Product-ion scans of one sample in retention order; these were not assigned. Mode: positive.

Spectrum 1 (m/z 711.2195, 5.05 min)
416.1016 (100)
711.2288 (54)
398.0901 (38)
316.0864 (27)
417.1052 (20)
336.1174 (20)
298.0733 (18)
334.1013 (15)
317.0939 (9)
399.0923 (9)
388.0724 (9)
342.1220 (8)
346.0913 (7)
418.1025 (7)
336.0880 (6)
378.0908 (5)
398.4585 (5)
286.0883 (5)
352.1219 (5)
328.0864 (4)
404.3040 (4)
399.2719 (4)

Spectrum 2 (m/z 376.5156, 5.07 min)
336.1213 (100)
268.0944 (20)
115.9634 (11)
149.0156 (10)
167.0218 (10)
149.0901 (9)
246.0277 (8)
333.1207 (8)
287.0327 (8)
286.1295 (7)
334.0983 (7)
241.9429 (7)
277.0062 (7)
203.0093 (6)
269.1012 (6)
335.1086 (6)
167.0011 (6)
227.2020 (6)
364.8929 (6)
181.0065 (5)
337.1292 (5)
338.9325 (5)

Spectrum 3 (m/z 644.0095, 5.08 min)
336.1212 (100)
644.0156 (55)
268.0974 (21)
324.1249 (13)
316.0831 (10)
289.9437 (9)
115.9571 (9)
266.0782 (8)
113.0582 (8)
605.0494 (8)
371.8874 (8)
165.0247 (7)
286.1057 (7)
314.1488 (7)
508.1971 (7)
410.2593 (7)
488.6732 (7)
640.6432 (7)
270.1175 (7)
615.0121 (7)
594.6996 (7)
134.9964 (6)

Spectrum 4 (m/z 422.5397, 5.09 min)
149.0109 (100)
377.0129 (96)
131.0032 (70)
386.0301 (52)
393.9644 (40)
275.9463 (34)
247.9405 (33)
207.0794 (25)
98.9736 (23)
169.0171 (23)
222.1014 (23)
275.1835 (23)
308.7092 (23)
318.9966 (23)
84.9583 (22)
360.1538 (22)
132.0070 (21)
267.9471 (20)
350.9280 (20)
167.0202 (19)
296.9361 (19)
352.9457 (19)

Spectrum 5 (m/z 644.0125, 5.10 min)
336.1211 (100)
644.0107 (64)
268.0995 (11)
314.1357 (9)
331.9725 (9)
622.0189 (9)
164.9859 (8)
524.9864 (8)
597.0991 (8)
641.2022 (8)
526.2871 (7)
545.1953 (7)
376.1096 (6)
554.9725 (6)
642.0276 (6)
321.0528 (6)
337.1273 (6)
362.9114 (6)
442.1952 (6)
493.0829 (6)
579.9747 (6)
334.0889 (6)

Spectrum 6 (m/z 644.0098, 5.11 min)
336.1216 (100)
644.0028 (49)
268.0916 (28)
314.1403 (23)
342.1196 (19)
333.1981 (16)
641.2079 (14)
553.1313 (11)
233.1751 (11)
151.0141 (11)
243.1345 (10)
333.1075 (10)
605.0004 (9)
308.0821 (9)
450.0680 (9)
217.0614 (8)
176.9209 (8)
112.0437 (7)
567.1473 (7)
637.4645 (7)
388.1091 (7)
213.1122 (7)

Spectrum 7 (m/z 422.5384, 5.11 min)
167.0220 (100)
285.9469 (71)
325.8849 (70)
404.3988 (54)
241.9456 (51)
245.9364 (51)
380.8622 (49)
332.8229 (44)
132.0024 (41)
243.9416 (40)
310.9901 (40)
391.9784 (40)
131.0013 (39)
351.0302 (39)
225.9321 (37)
100.9804 (33)
149.0144 (33)
195.9969 (33)
383.1724 (33)
294.9424 (31)
347.1583 (29)
361.1977 (29)

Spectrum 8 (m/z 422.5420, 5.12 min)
377.0213 (100)
167.0279 (74)
376.4159 (68)
336.7293 (56)
393.9712 (47)
243.9418 (45)
369.1410 (44)
149.0126 (42)
196.9678 (41)
269.9332 (40)
368.1728 (40)
397.0291 (40)
185.9536 (38)
357.0682 (37)
228.9133 (36)
100.9871 (35)
309.9570 (35)
331.9491 (35)
406.1526 (35)
371.0396 (32)
226.9675 (31)
247.9447 (29)

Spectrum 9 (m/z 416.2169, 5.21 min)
119.0853 (100)
135.0784 (22)
120.0889 (12)
416.2188 (9)
99.0443 (4)
117.0519 (4)
160.0147 (4)
339.1013 (4)
118.9794 (4)
303.1510 (4)
136.0775 (3)
338.4128 (3)
189.9969 (3)
91.0539 (3)
350.9093 (3)
414.2582 (3)
376.0035 (2)
338.7607 (2)

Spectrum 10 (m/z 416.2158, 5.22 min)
119.0862 (100)
120.0889 (19)
135.0816 (11)
133.0664 (6)
406.0074 (4)
151.1501 (4)
234.1760 (3)
278.8360 (3)
295.1114 (3)
121.0934 (3)
173.0929 (3)
265.0852 (3)
273.2242 (3)
231.0963 (3)
256.9537 (2)
250.9360 (2)
362.8026 (2)
383.2434 (2)
208.0724 (2)
280.8400 (2)
380.2520 (2)
99.0420 (2)

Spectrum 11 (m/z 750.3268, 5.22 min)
336.1177 (100)
337.1236 (26)
437.1896 (26)
438.1969 (15)
439.2013 (11)
337.2755 (11)
404.7576 (9)
639.7492 (9)
338.1285 (8)
511.1503 (8)
729.7008 (8)
704.8699 (8)
336.0577 (7)
370.9966 (7)
483.6992 (7)
378.8070 (7)
394.0508 (7)
416.2213 (7)
482.0327 (7)
647.3445 (7)
115.9557 (7)
212.9172 (7)

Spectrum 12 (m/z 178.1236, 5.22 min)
178.1249 (100)
119.0481 (29)
128.1347 (28)
89.9638 (10)
167.0260 (6)
121.0952 (5)

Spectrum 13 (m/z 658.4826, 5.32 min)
117.0909 (100)
175.1335 (61)
233.1730 (52)
291.2129 (15)
292.2089 (14)
440.9111 (14)
425.3041 (13)
485.9985 (11)
248.0417 (11)
87.0405 (10)
230.8606 (10)
397.2271 (10)
177.1484 (10)
549.0005 (10)
407.3015 (9)
99.0769 (9)
247.1632 (9)
585.9926 (8)
149.0062 (8)
312.0864 (8)
635.9633 (8)
176.1353 (8)

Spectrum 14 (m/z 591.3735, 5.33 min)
591.3734 (100)
462.7527 (11)
151.0094 (9)
197.0087 (9)
293.1931 (8)
501.8354 (8)
178.1102 (8)
270.0802 (7)
465.0333 (7)
503.0095 (7)
533.1946 (7)
99.9868 (7)
297.1469 (7)
488.3330 (7)
173.1364 (6)
244.8264 (6)
445.3779 (6)
160.0599 (6)
461.1720 (6)
567.0059 (6)
588.0478 (6)
532.0836 (5)

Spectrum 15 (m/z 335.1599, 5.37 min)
335.1643 (100)
79.0550 (65)
202.9208 (51)
193.0754 (46)
173.0732 (44)
97.1016 (36)
319.2267 (30)

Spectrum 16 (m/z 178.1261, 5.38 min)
178.1233 (100)
119.0458 (28)
130.9977 (16)
167.0278 (11)
136.8802 (8)
150.0120 (5)

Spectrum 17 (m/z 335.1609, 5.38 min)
335.1573 (100)
186.0339 (60)
193.1150 (51)
187.1327 (42)
202.9165 (42)
309.9839 (39)
227.2003 (37)
333.1535 (37)
243.1730 (33)
279.2260 (28)

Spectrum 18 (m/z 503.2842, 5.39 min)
503.2820 (100)
458.2668 (16)
187.0265 (11)
475.2215 (11)
440.1495 (9)
406.2375 (9)
226.9316 (8)
419.0112 (8)
425.8649 (8)
243.3033 (8)
457.7865 (8)
114.9836 (7)
150.9823 (7)
227.8659 (7)
313.9973 (7)
414.9028 (7)
128.9683 (7)
148.0090 (7)
458.1801 (7)
186.2056 (7)
280.9948 (7)
495.9754 (7)

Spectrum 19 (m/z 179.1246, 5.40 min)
119.0478 (100)
91.0525 (46)
179.1219 (37)
121.0725 (34)
167.0195 (34)
162.9887 (25)
139.9628 (16)

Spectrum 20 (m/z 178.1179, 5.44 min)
119.0489 (100)
98.9729 (30)
132.1039 (25)
120.0519 (19)
131.9270 (18)
156.8457 (15)

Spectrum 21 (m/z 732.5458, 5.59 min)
732.5511 (100)
715.5212 (35)
175.1315 (32)
622.0245 (17)
644.0162 (13)
233.1764 (13)
368.7774 (12)
654.9999 (12)
422.9644 (11)
164.9861 (10)
670.0452 (10)
149.0081 (8)
166.9754 (8)
231.0771 (8)
521.9986 (8)
413.1560 (8)
438.2007 (7)
381.2574 (7)
556.9824 (7)
395.9488 (7)
546.9896 (7)

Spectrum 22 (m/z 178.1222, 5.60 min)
178.1244 (100)
119.0477 (18)
130.9983 (16)
154.1366 (12)
91.0517 (11)
149.0123 (11)
133.9899 (9)
131.0847 (9)
130.9663 (8)
116.0729 (7)

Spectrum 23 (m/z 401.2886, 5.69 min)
401.2886 (100)
228.9383 (10)
143.0140 (9)
146.0727 (8)
326.0335 (8)
399.1776 (8)
74.9314 (7)
333.9785 (7)
344.1570 (6)
355.9962 (6)
190.0838 (6)
283.1683 (6)
359.1595 (6)
220.9271 (5)
339.2236 (5)
368.0046 (5)
256.2357 (5)
305.1159 (5)
399.3232 (5)
133.0635 (5)
254.9250 (5)
311.9472 (5)

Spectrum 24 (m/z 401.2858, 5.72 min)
401.2883 (100)
377.0009 (29)
366.9989 (17)
356.9948 (15)
133.9694 (11)
115.9612 (8)
116.9603 (6)
377.0966 (6)
229.0505 (6)
378.0028 (6)
326.9867 (5)
317.1477 (5)
382.9174 (5)
399.2731 (5)
343.1741 (4)
331.9542 (4)
333.1598 (4)
199.0055 (4)
223.9913 (4)

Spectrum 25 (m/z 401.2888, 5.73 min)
401.2892 (100)
399.2712 (26)
356.9984 (10)
343.7642 (10)
133.9659 (9)
188.9619 (8)
246.9377 (8)
161.1270 (7)
326.0264 (7)
115.9634 (6)
328.2002 (6)
341.2813 (6)
183.9584 (6)
249.9290 (6)
364.9926 (6)
318.1246 (5)
341.3553 (5)
354.1769 (5)
113.9663 (4)
323.1683 (4)
93.0255 (4)
349.0945 (4)

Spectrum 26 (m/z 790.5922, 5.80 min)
790.5940 (100)
117.0885 (81)
745.9396 (79)
412.8336 (62)
485.0885 (54)
198.1600 (46)
646.0031 (46)
172.0364 (41)
449.0970 (41)
545.3644 (36)
413.9725 (35)
786.3687 (35)
273.1635 (33)
277.2789 (33)
439.1755 (33)
175.1323 (30)
395.1689 (30)
448.1196 (30)
693.9697 (30)
640.9144 (27)
627.0283 (25)

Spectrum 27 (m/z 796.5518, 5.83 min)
796.5470 (100)
219.1388 (5)
726.6615 (5)
555.6540 (5)
709.0994 (5)
119.0870 (4)
211.1732 (4)
356.0340 (4)
457.9937 (4)
587.1791 (4)
664.4234 (3)
435.2022 (3)
794.5081 (3)
505.3453 (3)
403.8271 (3)
792.5919 (3)
242.9388 (3)
540.0095 (3)
237.1102 (3)
247.9280 (3)
729.9456 (3)
173.0075 (3)

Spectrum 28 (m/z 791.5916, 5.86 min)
791.5955 (100)
117.0888 (38)
266.8005 (21)
387.2116 (19)
673.1422 (19)
118.0919 (17)
155.0668 (17)
382.2325 (16)
157.1230 (16)
159.1267 (16)
773.5677 (16)
325.2065 (15)
492.9316 (14)
175.0181 (14)
716.9193 (12)
751.0167 (12)
662.9954 (12)
597.3422 (11)
424.4386 (11)
563.3733 (11)
747.9568 (11)
775.0313 (11)

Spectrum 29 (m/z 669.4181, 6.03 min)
669.4219 (100)
622.0344 (15)
666.4688 (10)
343.1542 (9)
374.9909 (7)
313.1607 (7)
366.0280 (7)
541.0080 (6)
584.0771 (6)
303.1427 (5)
357.8851 (5)
335.1474 (5)
574.8188 (5)
385.1787 (5)
419.2194 (5)
592.4015 (5)
218.0245 (4)
331.1748 (4)

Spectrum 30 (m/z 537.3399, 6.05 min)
537.3376 (100)
271.1517 (8)
255.2280 (7)
250.9665 (7)
523.4034 (7)
115.9567 (6)
317.8600 (6)
472.0927 (6)
127.0391 (5)
535.3517 (5)
278.9198 (5)

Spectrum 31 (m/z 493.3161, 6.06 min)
493.3154 (100)
259.1146 (14)
267.1793 (10)
397.1698 (10)
215.0137 (9)
432.4980 (9)
422.2166 (9)
252.9953 (8)
411.7474 (8)
283.2661 (7)
439.3706 (7)
381.1768 (6)
207.0515 (5)
233.8440 (5)
347.2368 (5)

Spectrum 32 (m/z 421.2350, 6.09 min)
421.2351 (100)
146.9864 (23)
376.7506 (18)
321.1494 (16)
217.0806 (14)
283.9008 (12)
296.1490 (11)
262.8874 (11)
164.9895 (9)
274.9928 (9)
267.9424 (8)
322.1403 (8)
147.0118 (8)
201.1459 (8)
147.1230 (7)
380.8239 (7)
233.1637 (7)
149.0122 (6)
324.1210 (6)
366.8348 (6)
221.0501 (5)

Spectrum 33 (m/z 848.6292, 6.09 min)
184.0746 (100)
164.9297 (92)
831.6341 (80)
431.2108 (65)
324.9189 (62)
473.0937 (60)
525.4005 (60)
675.9622 (60)
832.6175 (50)
396.8841 (48)
725.9960 (45)
175.1345 (42)
176.1388 (42)
393.0046 (42)
435.0081 (42)
733.1147 (40)

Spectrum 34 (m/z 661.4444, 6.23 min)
661.4517 (100)
329.1534 (12)
358.3492 (8)
658.4543 (8)
620.3939 (7)
166.9580 (6)
331.6754 (6)
552.3293 (5)

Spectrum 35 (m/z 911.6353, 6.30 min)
911.6288 (100)
283.2623 (13)
907.6623 (11)
592.9931 (9)
521.0331 (8)
517.1349 (8)
709.4003 (7)
710.0697 (7)
909.0709 (7)
597.1804 (6)
738.0213 (6)
263.0343 (6)
524.1365 (6)
720.9018 (6)
843.6038 (6)
312.3054 (5)

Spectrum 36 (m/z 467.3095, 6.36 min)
467.3079 (100)
328.8253 (8)
81.0688 (6)
101.0734 (6)
237.9067 (5)

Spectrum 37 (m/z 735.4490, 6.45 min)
735.4483 (100)
691.4148 (17)
631.4274 (9)
311.9943 (8)
689.4512 (8)
690.4740 (7)
571.1336 (7)
167.0871 (6)
341.1219 (6)
177.1110 (6)
316.1441 (6)
475.2811 (5)
593.1616 (5)
643.9973 (5)
573.3588 (5)
417.2260 (5)
166.9767 (4)
553.0474 (4)
633.4057 (4)

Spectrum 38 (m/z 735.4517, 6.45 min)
735.4481 (100)
437.1900 (15)
230.1453 (12)
644.0174 (9)
632.4012 (9)
645.4382 (8)
689.4427 (8)
270.8482 (7)
365.2577 (7)
546.9730 (7)
370.2742 (7)
692.9636 (7)
139.0752 (6)
643.4215 (6)
651.2284 (6)
677.1689 (6)
242.2819 (6)
732.5255 (6)
410.4295 (6)
434.1964 (6)
171.0377 (5)
733.4738 (5)

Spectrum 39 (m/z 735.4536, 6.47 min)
735.4476 (100)
732.5070 (9)
388.9068 (8)
716.0217 (8)
87.0438 (7)
644.0172 (7)
519.1166 (7)
690.4418 (7)
640.9896 (6)
656.9537 (6)
578.3998 (5)
262.0591 (5)
110.0703 (5)
168.0757 (5)
687.8099 (5)
573.3571 (5)
689.3935 (4)
691.4539 (4)
427.2366 (4)
632.3984 (4)
602.8990 (3)
689.4449 (3)

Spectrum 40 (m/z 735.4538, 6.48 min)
735.4485 (100)
631.4000 (19)
644.0040 (19)
554.2556 (11)
632.3953 (9)
139.0716 (8)
576.3569 (8)
644.3429 (8)
531.4424 (7)
135.0843 (7)
642.9567 (7)
688.3265 (6)
669.2523 (5)
690.9832 (5)
115.0334 (5)
653.3031 (5)
732.5091 (5)
728.8939 (5)
731.8320 (5)

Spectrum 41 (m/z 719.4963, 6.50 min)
719.4888 (100)
274.8557 (11)
257.1708 (10)
435.0740 (8)
229.2219 (8)
643.9971 (8)
538.9108 (8)
638.7982 (7)
717.3712 (7)
312.7834 (7)
418.0471 (7)
522.9132 (7)
331.1553 (6)
217.0791 (6)
704.4379 (6)
696.8919 (6)
693.3560 (5)

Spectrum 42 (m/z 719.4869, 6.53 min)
719.4897 (100)
537.0416 (10)
712.4165 (8)
267.2793 (8)
528.3099 (8)
717.5519 (7)
397.8073 (7)
628.8436 (7)
258.8536 (6)
677.4504 (6)
337.2370 (6)
508.8106 (6)
659.2895 (6)
715.9197 (6)
547.8583 (5)
556.9047 (5)
457.1311 (4)

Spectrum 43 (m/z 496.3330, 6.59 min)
496.3322 (100)
124.1218 (11)
339.0265 (9)
199.0814 (8)
343.6847 (8)
186.0830 (8)
367.8077 (8)
433.3494 (8)
320.0690 (7)
451.8952 (7)
157.0919 (7)
159.0111 (6)
493.2854 (6)
494.3079 (6)
287.1104 (5)
435.0158 (5)

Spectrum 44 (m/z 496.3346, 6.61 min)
496.3275 (100)
387.2287 (13)
87.0442 (11)
181.9343 (11)
118.0956 (9)
184.0742 (9)
117.0924 (9)
341.2404 (8)
171.1350 (7)
317.1261 (7)
177.1133 (7)
239.1493 (6)
392.8589 (6)
402.2066 (6)
437.1829 (6)
457.2328 (6)
493.1107 (6)
177.0875 (6)
189.9681 (5)
474.8624 (5)

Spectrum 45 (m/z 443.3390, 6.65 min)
370.1020 (100)
400.2744 (81)
135.1066 (67)
343.1313 (63)
134.0967 (60)
375.2805 (58)
216.1871 (53)
316.8059 (51)
441.2793 (49)
404.9140 (44)
171.0147 (42)

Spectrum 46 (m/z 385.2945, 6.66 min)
385.2907 (100)
107.0163 (10)
137.1286 (10)
383.1841 (9)
369.3582 (7)
296.9113 (7)
314.9236 (7)
383.2136 (6)
375.2499 (6)
267.9338 (6)
239.2315 (5)

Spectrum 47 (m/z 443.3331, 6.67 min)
443.3326 (100)
441.3010 (7)
336.9615 (6)
357.9034 (5)
90.0659 (5)
424.3582 (5)
399.2093 (4)
221.0855 (4)
336.1198 (4)
224.9374 (4)
289.1297 (3)

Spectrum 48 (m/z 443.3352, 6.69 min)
443.3340 (100)
89.9724 (7)
313.1206 (7)
135.1162 (6)
99.0471 (5)
312.1894 (5)
277.1287 (5)
325.8416 (4)
407.3139 (4)
383.7991 (4)
440.3534 (3)

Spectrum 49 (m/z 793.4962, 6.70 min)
793.4971 (100)
747.4849 (8)
731.9410 (5)
749.5118 (5)
217.1376 (5)
87.0419 (5)
752.9752 (5)
261.1678 (5)
475.0051 (5)
143.0905 (4)
333.1228 (4)
188.0285 (4)
462.1066 (4)
611.0034 (4)
744.9578 (4)
339.8409 (4)
750.8888 (4)
751.8602 (3)
790.5737 (3)
169.0202 (3)
689.4412 (3)
732.2894 (3)

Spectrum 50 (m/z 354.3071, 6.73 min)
331.2707 (100)
331.3058 (87)
113.0781 (62)
332.3004 (49)
95.0165 (44)
131.0871 (41)
330.2385 (38)
295.2810 (34)
234.1959 (32)
105.0678 (31)
313.2910 (27)
198.1611 (24)
143.0854 (23)

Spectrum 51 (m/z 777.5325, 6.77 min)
777.5336 (100)
683.1068 (10)
242.2881 (7)
228.1040 (7)
299.8709 (7)
567.2955 (6)
183.0185 (6)
173.1217 (6)
265.0637 (6)
745.0802 (6)
613.8942 (5)
193.0990 (5)
728.5779 (5)
774.5999 (5)
745.1743 (5)
479.3154 (4)
233.1707 (4)
774.6437 (4)
773.5594 (4)

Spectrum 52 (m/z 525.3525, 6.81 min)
525.3524 (100)
509.4045 (14)
327.2016 (12)
215.1430 (12)
344.9374 (11)
233.1747 (10)
271.1592 (9)
470.8985 (9)
177.1106 (8)
186.1096 (8)
89.0628 (7)
514.3489 (7)
437.1873 (6)
452.9626 (6)
510.3635 (6)
100.9444 (6)
107.0720 (6)
133.0804 (6)
469.8438 (6)
505.2766 (6)
523.3819 (6)
496.9145 (5)

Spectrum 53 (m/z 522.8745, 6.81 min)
315.2993 (100)
509.4021 (94)
117.0768 (79)
459.2330 (79)
287.1573 (76)
307.1007 (73)
175.1322 (70)
519.2376 (70)
403.8246 (67)
265.2713 (64)
448.3025 (61)
116.9621 (58)
159.0771 (58)
429.2797 (58)
266.8148 (55)
443.3457 (55)
520.2599 (55)
521.2548 (55)
327.1994 (52)
406.2614 (48)

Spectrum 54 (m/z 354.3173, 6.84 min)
331.3037 (100)
354.3191 (86)
349.3104 (83)
89.0425 (55)
352.3226 (42)
99.0632 (38)
163.0978 (38)
117.0745 (37)
125.0629 (37)
295.2818 (37)
75.0270 (36)
77.0054 (36)
111.0589 (36)
135.0803 (32)
149.0957 (32)
288.9179 (32)
131.0889 (28)
93.0356 (26)
167.9189 (26)
313.2867 (26)
218.1297 (24)
185.2306 (21)

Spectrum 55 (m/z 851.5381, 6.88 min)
851.5386 (100)
87.0438 (21)
747.5066 (15)
805.5427 (13)
816.0709 (13)
465.2240 (10)
806.5587 (10)
635.0826 (9)
184.0718 (8)
660.2986 (8)
355.2433 (8)
704.3727 (8)
805.1564 (8)
226.9339 (8)
135.1158 (7)
373.2281 (7)
386.8491 (7)
809.3075 (7)
233.1760 (7)
399.3063 (7)
521.3484 (6)
519.2649 (6)

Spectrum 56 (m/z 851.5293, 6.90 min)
851.5336 (100)
805.5319 (11)
806.5546 (9)
848.5791 (9)
309.0643 (7)
351.1041 (6)
818.0741 (6)
747.4898 (5)
360.8167 (5)
346.1325 (4)
447.4090 (4)
821.9193 (4)
740.3103 (4)
832.6235 (4)
847.9623 (4)
849.6323 (4)
289.0215 (4)
548.9395 (3)
761.1002 (3)

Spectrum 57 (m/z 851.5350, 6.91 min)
851.5309 (100)
87.0426 (12)
805.5395 (10)
847.5762 (7)
433.0751 (7)
806.5209 (6)
807.4512 (6)
847.5381 (6)
718.5749 (5)
805.3904 (5)
773.8909 (5)
209.0362 (5)
583.3174 (4)
204.1321 (4)
849.5057 (4)
697.4464 (4)
747.5433 (4)
484.7353 (4)
691.4501 (4)
325.0206 (4)
498.2837 (4)
825.9902 (4)

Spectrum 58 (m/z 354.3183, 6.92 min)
77.0043 (100)
117.0765 (96)
331.2999 (90)
349.3001 (57)
332.3101 (50)
127.1497 (47)
147.0822 (47)
208.0592 (42)
99.0441 (33)
193.0995 (33)
313.2917 (32)
354.3221 (32)
93.0368 (31)
296.2830 (31)
312.2503 (28)

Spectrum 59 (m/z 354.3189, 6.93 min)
331.3055 (100)
354.3186 (81)
349.3207 (49)
95.0184 (32)
149.0968 (23)
332.3172 (23)
78.0048 (21)
147.1187 (20)
174.9756 (20)
197.1714 (19)
77.0061 (18)
111.0590 (17)
147.0869 (15)
163.1112 (15)
253.1742 (15)
314.2991 (14)
140.1393 (13)
107.0522 (12)
244.8571 (12)
313.2925 (11)

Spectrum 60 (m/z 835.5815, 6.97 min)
99.0834 (100)
157.1182 (89)
793.5026 (73)
227.1209 (65)
367.2565 (62)
117.0924 (57)
558.2394 (51)

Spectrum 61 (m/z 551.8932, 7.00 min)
89.0595 (100)
531.1155 (45)
186.1227 (41)
342.0621 (38)
215.1513 (37)
397.1502 (34)
424.2441 (34)
543.3789 (30)
447.2796 (28)
429.2777 (26)
80.9475 (25)
260.8971 (25)
478.4519 (25)
507.4522 (25)
525.7474 (25)
175.1313 (24)
549.0497 (24)

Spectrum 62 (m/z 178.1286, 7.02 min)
119.0495 (100)
80.0738 (53)
119.0287 (28)
120.0570 (22)

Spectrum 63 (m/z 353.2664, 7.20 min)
353.2696 (100)
331.3028 (45)
313.2949 (24)
95.0164 (19)
332.3098 (19)
131.0857 (17)
310.3171 (11)
349.3239 (11)
147.0807 (11)
113.0295 (8)
338.3475 (8)
141.1659 (7)
331.2717 (7)
295.1536 (6)
79.0193 (6)
93.0307 (6)
337.3037 (6)
351.2232 (6)
314.2849 (5)
155.1020 (5)
165.0964 (5)
195.1162 (5)

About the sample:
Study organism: Homo sapiens
MS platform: maXis
Study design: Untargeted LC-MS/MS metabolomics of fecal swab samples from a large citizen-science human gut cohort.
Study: AmericanGut3K dataset
Repository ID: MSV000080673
